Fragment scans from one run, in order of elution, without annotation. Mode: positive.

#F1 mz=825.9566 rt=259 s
mz,intensity
197.128,34
199.107,25
227.102,48
229.118,22
229.154,21
230.114,37
244.129,23
296.196,27
331.160,28
344.180,100
360.193,30
583.324,61
707.410,24
725.416,33

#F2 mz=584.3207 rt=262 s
mz,intensity
116.071,12
183.149,51
184.154,8
211.144,42
212.146,9
229.155,16
231.124,100
232.127,15
259.119,34
260.121,7
263.138,23
326.206,15
360.192,28
361.193,7

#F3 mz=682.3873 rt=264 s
mz,intensity
169.132,21
183.149,33
197.128,23
211.145,20
226.118,28
229.155,27
230.114,18
263.139,90
264.142,18
296.196,17
340.159,33
360.190,100
361.193,27
453.244,27

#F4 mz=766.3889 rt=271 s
mz,intensity
116.070,18
183.148,36
211.142,30
229.154,45
230.113,20
259.122,49
263.138,20
326.207,19
356.174,88
357.181,23
360.192,49
384.167,47
669.340,28
766.390,100

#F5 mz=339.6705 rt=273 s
mz,intensity
116.070,20
140.049,11
167.060,100
185.071,97
195.055,19
212.081,14
213.065,42
231.124,16
240.051,22
257.077,8
258.061,38
296.100,22
325.139,79
326.144,18

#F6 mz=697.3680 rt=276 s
mz,intensity
183.149,16
199.106,7
211.128,12
217.134,9
225.159,7
229.155,32
263.138,62
264.142,8
310.189,15
326.208,12
338.184,23
339.188,7
360.190,100
361.193,17

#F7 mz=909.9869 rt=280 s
mz,intensity
129.102,41
183.151,31
211.145,25
216.134,26
229.155,40
230.117,25
244.126,28
326.208,27
344.184,40
360.190,28
427.254,20
504.210,35
632.273,19
909.992,100

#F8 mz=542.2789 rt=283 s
mz,intensity
116.070,67
120.082,40
136.075,84
155.082,54
183.149,89
187.109,51
213.086,100
217.133,45
229.153,60
233.128,55
266.129,80
284.160,45
337.221,56
475.216,43

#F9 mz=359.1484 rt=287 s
mz,intensity
91.054,67
147.052,18
152.043,19
159.093,22
163.124,22
183.052,18
192.142,24
195.057,19
197.109,100
198.112,60
199.109,28
230.064,21
247.117,45
275.113,21

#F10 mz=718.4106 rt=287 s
mz,intensity
188.071,9
205.099,18
229.155,69
230.155,23
242.212,36
244.129,11
252.129,11
270.208,21
326.207,100
327.210,24
365.217,60
366.219,15
393.211,23
718.407,16

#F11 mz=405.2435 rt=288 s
mz,intensity
130.062,6
147.076,3
195.150,3
211.180,3
214.120,100
215.122,12
223.144,10
229.131,5
232.129,5
239.175,3
243.149,7
244.132,4
324.207,6
342.215,5

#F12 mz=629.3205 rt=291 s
mz,intensity
116.070,40
129.100,42
175.113,37
183.146,70
211.144,53
215.136,73
229.154,100
230.112,97
231.119,39
296.167,38
326.206,44
337.218,46
360.190,43
399.207,37

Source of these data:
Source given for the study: environmental samples
Instrument: maXis
Preparation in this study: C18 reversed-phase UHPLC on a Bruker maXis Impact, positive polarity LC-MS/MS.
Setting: cave
Material: bacterial isolate
Dataset: Cave Bacteria Metabolic Profiling
